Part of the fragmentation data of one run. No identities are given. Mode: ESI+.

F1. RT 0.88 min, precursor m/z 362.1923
152.0703	103
194.0806	193
227.1389	88
303.1543	315
304.1381	999
313.1385	407
318.1371	127
327.1531	157
330.1655	117
345.1646	628

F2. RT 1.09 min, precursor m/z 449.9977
59.0606	183
171.0771	31
188.0708	41
193.0562	26
220.0412	63
221.0498	526
264.0313	89
265.0394	999
432.1401	71
449.9984	213

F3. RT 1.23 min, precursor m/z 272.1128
172.0964	96
178.0859	187
180.1013	78
194.0804	66
198.1120	58
208.0961	184
226.1065	299
236.0909	206
254.1011	166
272.1099	999

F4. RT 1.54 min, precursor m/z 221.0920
130.0650	44
157.0758	19
158.0597	93
161.0957	21
165.0547	57
175.0863	999
179.1063	48
203.0820	36
204.0653	42
221.0930	544

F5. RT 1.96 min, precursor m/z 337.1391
275.1399	24
277.1186	20
291.0985	22
291.1353	39
301.1187	31
305.1124	43
319.0934	57
319.1294	185
320.1147	25
337.1405	999

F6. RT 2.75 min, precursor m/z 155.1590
91.0538	163
92.0600	285
93.0663	16
121.0976	739
155.1587	999

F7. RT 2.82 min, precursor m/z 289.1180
243.1030	18
243.1122	16
245.1289	43
257.0919	16
257.1281	20
261.1277	21
271.0726	21
271.1078	214
271.1454	38
289.1199	999

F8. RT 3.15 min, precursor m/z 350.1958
122.0962	13
252.1952	19
304.1192	6
305.1515	5
318.1532	6
332.1119	11
332.1508	18
332.1867	43
333.1456	14
350.1967	999

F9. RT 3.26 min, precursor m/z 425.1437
347.1259	121
361.1385	179
365.1352	171
375.1164	123
379.1497	191
389.1292	190
393.1276	283
407.1399	447
407.1915	261
425.1391	999

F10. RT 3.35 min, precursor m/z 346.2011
282.0516	20
300.0620	18
300.1267	13
310.0473	6
318.1354	10
328.0567	25
328.1198	21
328.1646	14
328.1919	7
346.2015	999

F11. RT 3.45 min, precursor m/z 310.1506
232.0963	123
246.1125	131
250.1062	135
260.0909	81
264.1220	239
274.1080	142
278.1030	145
292.1183	606
292.1589	115
310.1519	999

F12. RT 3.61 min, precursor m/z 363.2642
318.1323	6
331.1283	7
345.1449	14
346.1277	12
346.1664	8
363.2638	999

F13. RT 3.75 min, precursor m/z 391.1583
333.1508	100
359.1595	8
373.1363	7
373.1764	10
391.1535	999

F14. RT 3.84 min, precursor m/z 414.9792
58.9185	448
62.0609	506
71.0333	415
75.0280	413
129.8779	421
355.1272	623
369.1766	726
380.6931	435
397.1359	798
397.1750	999

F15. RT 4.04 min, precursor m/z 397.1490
158.0592	413
159.0630	295
319.1222	165
333.1350	186
337.1421	262
347.1164	195
351.1476	238
361.1249	390
365.1309	440
379.1364	999

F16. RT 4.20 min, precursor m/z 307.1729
85.0836	15
105.0331	14
153.1099	14
185.1360	999
186.1393	82
275.1465	13
307.1725	712

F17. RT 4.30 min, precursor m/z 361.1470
301.1160	27
301.1493	27
315.1304	36
315.1675	24
329.1136	28
329.1495	103
333.1465	30
343.1241	44
343.1642	56
361.1431	999

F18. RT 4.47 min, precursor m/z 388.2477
204.1743	17
236.1630	7
328.1254	10
328.1559	11
342.1341	10
342.1722	7
360.1861	10
370.1267	11
370.1662	19
388.2479	999

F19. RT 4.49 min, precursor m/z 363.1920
303.1293	6
317.1411	7
331.1272	7
331.1633	7
345.1367	12
345.1788	16
345.2181	7
363.1891	999

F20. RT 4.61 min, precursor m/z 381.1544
303.1293	390
321.1468	492
331.1266	760
345.1343	407
349.1408	999
363.1547	836
363.2000	734

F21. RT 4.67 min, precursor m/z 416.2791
138.1278	36
177.1500	44
190.1587	207
218.1909	40
259.1321	48
274.2161	446
354.2788	30
370.2743	41
380.2583	123
398.2684	999

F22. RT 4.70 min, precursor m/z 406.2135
119.0845	14
216.1369	23
232.1334	14
332.1493	16
352.2252	15
353.7030	11
362.2327	15
388.1331	11
388.2038	453
406.2175	999

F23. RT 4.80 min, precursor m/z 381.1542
299.1272	79
303.1247	84
317.1388	113
321.0930	95
321.1324	100
335.1540	86
345.1332	88
349.1433	136
363.1467	139
381.1487	999

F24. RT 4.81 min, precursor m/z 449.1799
431.1783	999
431.2888	803

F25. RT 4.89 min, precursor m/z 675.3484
176.1064	250
177.1101	37
206.1167	29
216.1011	10
234.1117	34
293.1486	7
601.3461	234
602.3488	114
603.3531	20
675.3461	999

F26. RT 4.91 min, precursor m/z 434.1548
138.1273	352
306.2417	107
434.1541	999

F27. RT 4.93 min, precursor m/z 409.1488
197.1168	728
233.0938	999
239.0059	427
347.1600	476
349.1322	294
365.1507	492
373.2516	332
377.1275	404
391.1394	350
391.1812	342

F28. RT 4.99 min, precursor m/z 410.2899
186.0578	144
332.1496	30
346.1660	28
347.1479	37
350.1253	42
350.1575	37
360.1430	29
378.1524	55
392.1682	70
410.2908	999

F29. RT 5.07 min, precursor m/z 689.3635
61.9604	16
190.1220	185
220.1327	87
248.1276	173
269.0559	13
307.1619	22
615.3617	197
616.3618	16
675.7751	19
689.3629	999

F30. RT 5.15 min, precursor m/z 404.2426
344.2207	528
386.2703	14
404.2388	999

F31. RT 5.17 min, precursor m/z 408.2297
390.2193	287
408.2307	999

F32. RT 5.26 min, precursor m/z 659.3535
176.1065	215
177.1110	26
206.1172	36
234.1119	37
585.3515	227
586.3553	77
659.3521	999

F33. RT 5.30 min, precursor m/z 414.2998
319.1170	18
337.1295	21
351.1429	35
351.1796	17
354.1404	22
379.1363	21
382.1444	18
396.1411	24
396.1896	22
414.3014	999

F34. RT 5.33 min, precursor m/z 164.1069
116.0617	25
139.0539	16
140.0618	140
144.0567	12
164.1066	999

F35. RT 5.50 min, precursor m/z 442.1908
388.2025	103
406.2138	24
424.1795	999
442.1874	482

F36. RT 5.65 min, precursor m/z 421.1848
343.1540	96
357.1698	78
361.1258	58
361.1688	58
375.1804	82
377.1560	70
385.1644	72
403.1259	59
403.1764	109
421.1897	999

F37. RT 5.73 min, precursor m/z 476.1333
98.1116	285
127.9461	290
221.8561	335
259.9886	302
264.1943	330
312.2153	323
380.1613	301
431.2039	306
457.1367	467
458.1190	999

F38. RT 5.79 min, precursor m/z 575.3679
135.0791	22
139.0746	18
161.0949	18
163.1113	21
166.1227	44
203.1048	19
539.1917	33
539.3474	152
557.3566	634
575.3674	999

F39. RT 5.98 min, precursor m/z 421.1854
297.1476	59
325.1429	63
343.1530	90
357.1683	89
361.1639	80
375.1790	83
377.1519	64
385.1616	75
403.1737	120
421.1885	999

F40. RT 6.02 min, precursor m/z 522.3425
110.0960	142
186.1129	15
301.1280	17
339.1455	12
357.1531	15
416.3140	38
434.3257	206
486.3258	26
504.3319	238
522.3423	999

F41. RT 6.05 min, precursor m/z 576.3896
114.0553	76
123.0801	49
132.0656	49
141.8528	47
159.1160	55
166.1221	846
301.0534	51
428.0870	70
540.3661	94
558.3771	999

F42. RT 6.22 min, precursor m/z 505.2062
110.0956	25
161.0954	18
177.0897	18
259.1314	18
389.2808	63
443.1998	22
461.2103	22
469.3069	89
487.3155	999
505.2094	385

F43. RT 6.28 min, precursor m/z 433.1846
84.0803	84
114.0908	67
131.1174	37
143.1174	999
433.1854	202

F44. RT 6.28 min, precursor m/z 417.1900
143.1173	47
311.1296	17
339.1567	20
355.1874	18
371.1878	23
373.1594	36
385.1271	19
399.1769	28
407.9945	23
417.1931	999

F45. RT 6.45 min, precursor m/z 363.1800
243.1376	408
257.1532	397
271.1323	386
285.1475	621
299.1647	602
303.1245	376
303.1599	827
317.1756	759
327.1595	483
345.1699	999

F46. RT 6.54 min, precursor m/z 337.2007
97.0279	111
129.0543	68
151.0749	176
189.1262	57
207.1376	78
235.1322	786
305.1739	136
319.1552	48
319.1915	64
337.2019	999

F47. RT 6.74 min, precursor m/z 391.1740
155.1171	52
285.1471	45
313.1405	56
329.1701	43
331.1513	76
345.1672	55
359.1463	45
373.1608	68
373.2003	59
391.1695	999

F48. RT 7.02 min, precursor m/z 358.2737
69.0711	93
130.0827	59
186.1483	143
220.1094	86
222.1248	291
234.1248	116
254.2108	111
288.1719	180
290.1873	490
358.2752	999

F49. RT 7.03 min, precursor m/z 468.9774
169.0127	52
174.0671	121
175.0748	47
176.0785	5
186.0153	20
300.9712	10
324.0620	6
326.9505	11
342.0723	12
468.9764	999

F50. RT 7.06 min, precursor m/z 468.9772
169.0126	57
174.0670	114
175.0747	49
186.0153	20
300.9717	10
324.0621	7
326.9506	14
327.0472	5
342.0723	12
468.9763	999

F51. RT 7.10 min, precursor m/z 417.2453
282.9374	10
339.1569	16
357.1675	15
371.1822	16
373.1588	10
373.1966	14
385.1615	12
399.1780	20
399.2177	19
417.2418	999

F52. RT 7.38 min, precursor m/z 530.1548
214.1586	999
215.1619	142
341.0025	698
342.0057	96
381.0343	10
530.1532	369

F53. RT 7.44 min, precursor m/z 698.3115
156.1014	311
282.2054	167
300.2153	313
310.2014	274
328.2103	208
478.3508	250
516.3687	364
534.3773	999
552.3877	881
570.4003	771

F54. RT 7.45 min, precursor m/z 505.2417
121.1006	683
167.0699	566
173.0951	564
179.1060	625
189.0899	678
347.2160	738
433.2164	866
461.2099	803
469.1777	999
487.1860	706

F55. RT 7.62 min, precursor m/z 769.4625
73.0061	63
384.0878	67
471.0488	66
590.6861	73
669.7444	69
709.4290	201
710.4417	286
752.4433	107
766.0741	70
769.4577	999

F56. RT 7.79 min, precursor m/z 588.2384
135.0801	118
136.0834	56
140.1064	35
186.1116	23
236.1489	42
421.2274	22
442.3168	123
460.3254	999
534.3719	46
552.3860	101

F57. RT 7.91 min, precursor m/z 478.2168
70.0647	21
112.1115	999
238.2161	77
255.8845	13
288.2869	24
332.2935	51
350.3040	507
425.7036	15
442.1785	24
478.2165	237

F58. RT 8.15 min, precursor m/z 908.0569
144.1023	32
184.0739	31
236.1483	153
290.1575	38
362.2177	30
454.2792	18
506.3087	197
524.3190	999
526.3358	34
652.2330	65

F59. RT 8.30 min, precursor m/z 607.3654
107.0854	62
109.1008	61
119.0855	78
121.1010	78
127.0757	63
167.8914	59
184.0734	94
201.0912	66
571.2134	107
607.3597	999

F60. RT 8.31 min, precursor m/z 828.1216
104.1066	45
184.0720	78
238.8636	28
346.1843	87
373.2053	29
386.2157	62
466.2763	151
536.3199	999
538.3351	377
572.2997	85

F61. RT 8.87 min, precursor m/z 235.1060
111.0534	217
151.0388	561
152.0421	25
235.1060	999

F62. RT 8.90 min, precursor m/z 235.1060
111.0533	175
151.0387	450
152.0420	11
235.1056	999

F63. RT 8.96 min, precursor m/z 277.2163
107.0852	64
111.0437	99
121.1008	119
135.1165	194
137.0594	999
149.1321	124
161.0958	63
203.1792	78
231.1739	111
277.2173	638

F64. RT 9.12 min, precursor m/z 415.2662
107.0854	27
119.0856	33
125.0959	28
231.1378	25
355.1894	26
379.2252	29
383.1857	39
397.2333	38
407.9980	33
415.2641	999

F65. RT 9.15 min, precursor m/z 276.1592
216.1452	22
276.1589	999

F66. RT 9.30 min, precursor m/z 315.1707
114.9610	29
115.9673	14
153.1021	32
154.1083	362
170.0854	666
171.0890	27
181.0864	20
186.1647	34
283.1139	15
315.1706	999

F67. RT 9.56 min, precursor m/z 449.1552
136.9996	56
155.0100	115
313.2733	83
383.0959	47
403.1228	226
408.1266	121
421.1332	627
426.1386	999
444.1491	635
449.1488	88

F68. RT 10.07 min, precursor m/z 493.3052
256.1120	13
456.3680	14
457.3278	999
458.3312	264
493.3040	320

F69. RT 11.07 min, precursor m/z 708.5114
236.1485	109
439.1995	71
446.3440	103
472.3580	102
480.3618	63
495.2645	952
498.3772	180
551.3273	999
607.3896	352
663.4439	65

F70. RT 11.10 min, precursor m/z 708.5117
236.1473	24
439.2016	80
446.3466	32
472.3652	19
495.2642	929
498.3765	42
551.3263	999
552.3284	19
607.3887	370
663.4533	35

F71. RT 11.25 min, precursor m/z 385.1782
383.9984	15
384.1314	6
384.3239	7
385.1426	137
385.1784	999
385.2518	29
385.2908	358

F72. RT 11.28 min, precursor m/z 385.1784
353.3232	5
385.1818	999

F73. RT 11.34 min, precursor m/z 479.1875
246.0906	303
260.1066	628
261.1143	280
274.1220	499
275.1297	191
316.1687	275
419.2924	237
451.1646	639
456.1703	270
474.1806	999

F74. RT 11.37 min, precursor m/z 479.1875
246.0911	437
247.0982	202
260.1064	875
261.1139	270
274.1225	450
316.1686	322
339.0537	233
451.1642	680
456.1711	285
474.1802	999

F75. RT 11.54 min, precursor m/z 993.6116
80.0048	114
155.1185	99
213.0884	75
252.7716	76
604.6876	67
625.2980	70
681.3738	165
777.4223	74
973.7726	80
993.6067	999

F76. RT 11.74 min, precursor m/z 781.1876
139.8230	54
176.1892	51
229.7392	52
239.9148	62
279.9888	76
335.9791	52
426.4817	57
645.4017	56
693.7839	60
781.1852	999

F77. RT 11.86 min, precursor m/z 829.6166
195.0988	116
198.9738	133
321.2386	227
337.2725	137
398.7192	67
439.3681	65
531.3642	999
588.6890	79
657.5092	264
829.6143	724

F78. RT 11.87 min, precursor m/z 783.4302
230.9899	14
270.9851	117
273.1793	97
288.9929	20
307.2242	14
329.0294	53
453.2830	18
555.2195	999
556.2205	50
783.4269	443

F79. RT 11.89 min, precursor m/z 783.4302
230.9920	19
270.9849	108
273.1794	97
274.1841	15
288.9956	19
329.0269	49
555.2189	999
556.2221	201
783.4265	493

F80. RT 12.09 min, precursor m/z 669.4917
116.0081	45
234.7809	43
249.7372	45
283.2621	967
284.2657	788
311.2935	999
312.2966	796
409.7514	49
506.2912	47
669.4882	605

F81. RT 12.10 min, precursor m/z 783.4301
270.9855	105
273.1797	94
274.1836	16
288.9964	18
329.0271	56
453.2811	17
555.2198	999
556.2231	286
557.2208	71
783.4279	474

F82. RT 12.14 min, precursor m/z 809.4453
230.9934	29
270.9849	176
273.1806	67
288.9964	40
299.1933	70
329.0268	90
355.7897	23
555.2190	999
581.2344	619
809.4418	699

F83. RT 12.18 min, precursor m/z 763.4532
230.9931	68
285.2408	98
286.2459	72
307.2229	80
325.2336	601
326.2367	342
327.2398	184
535.4316	930
536.4352	388
537.4377	999

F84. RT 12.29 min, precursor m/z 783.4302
230.9926	15
270.9853	112
273.1795	94
288.9957	23
329.0267	51
453.2801	16
555.2195	999
556.2226	263
557.2202	59
783.4274	439

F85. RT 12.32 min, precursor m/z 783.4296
230.9932	16
270.9851	122
273.1794	105
288.9962	27
329.0268	64
453.2798	16
555.2192	999
556.2224	262
557.2204	62
783.4270	356

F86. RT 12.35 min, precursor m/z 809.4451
270.9852	210
273.1790	81
288.9955	36
299.1941	124
329.0271	112
555.2191	999
556.2219	181
581.2347	694
582.2384	126
809.4422	729

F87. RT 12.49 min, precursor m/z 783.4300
230.9929	13
270.9851	113
273.1794	89
288.9961	23
329.0266	50
453.2812	17
555.2192	999
556.2224	234
557.2191	25
783.4272	458

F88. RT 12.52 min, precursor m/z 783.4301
270.9852	102
273.1795	90
288.9961	23
307.2236	15
329.0269	44
453.2814	17
555.2195	999
556.2225	256
557.2199	26
783.4275	459

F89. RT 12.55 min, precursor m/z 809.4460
270.9857	169
273.1785	65
288.9963	45
299.1950	110
329.0268	75
555.2195	999
556.2220	64
581.2353	730
582.2320	37
809.4429	934

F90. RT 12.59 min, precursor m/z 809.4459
270.9850	196
273.1791	72
288.9947	38
299.1944	108
329.0265	112
555.2188	999
556.2220	48
581.2344	661
582.2291	32
809.4415	688

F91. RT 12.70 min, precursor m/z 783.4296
230.9922	13
270.9848	113
273.1794	78
288.9960	22
307.2219	13
329.0264	56
453.2808	14
555.2190	999
556.2223	215
783.4269	452

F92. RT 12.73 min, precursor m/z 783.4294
230.9928	15
270.9848	99
273.1791	93
274.1830	15
288.9945	23
329.0269	47
453.2798	17
555.2188	999
556.2219	222
783.4264	459

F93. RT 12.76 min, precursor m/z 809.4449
270.9852	193
273.1803	65
288.9943	32
299.1956	92
329.0262	92
555.2198	999
556.2228	96
581.2354	746
582.2375	100
809.4438	866

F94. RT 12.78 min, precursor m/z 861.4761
270.9851	173
301.2113	75
323.1952	91
329.0275	110
373.3975	34
583.2506	999
603.3152	47
605.2355	472
813.1863	33
861.4714	703

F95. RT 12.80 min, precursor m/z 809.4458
270.9854	196
273.1793	111
288.9964	41
299.1945	96
329.0271	102
555.2194	999
556.2223	53
581.2348	778
582.2348	42
809.4424	736

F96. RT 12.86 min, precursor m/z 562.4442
133.9268	179
162.8106	181
195.0619	196
208.9079	169
208.9278	175
290.8852	183
320.2192	368
334.2331	999
348.2484	924
516.2384	313

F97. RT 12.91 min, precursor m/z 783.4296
230.9922	20
270.9850	105
273.1790	87
288.9949	19
307.2233	14
329.0264	51
453.2793	15
555.2189	999
556.2223	220
783.4266	451

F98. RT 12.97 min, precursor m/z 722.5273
71.0855	14
397.1554	26
397.2746	14
398.2767	18
467.2334	239
537.3113	999
607.3889	221
677.4608	21

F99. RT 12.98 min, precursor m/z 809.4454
270.9852	195
273.1794	102
288.9958	45
299.1944	116
307.2218	31
329.0257	97
555.2189	999
581.2347	755
583.4228	36
809.4416	748

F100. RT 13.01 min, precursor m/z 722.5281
391.1997	12
397.1559	22
397.2736	15
398.2727	11
467.2334	226
537.3114	999
537.4128	28
607.3894	232
677.4634	24

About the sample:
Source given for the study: environmental samples
Acquired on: LTQ Orbitrap Elite
This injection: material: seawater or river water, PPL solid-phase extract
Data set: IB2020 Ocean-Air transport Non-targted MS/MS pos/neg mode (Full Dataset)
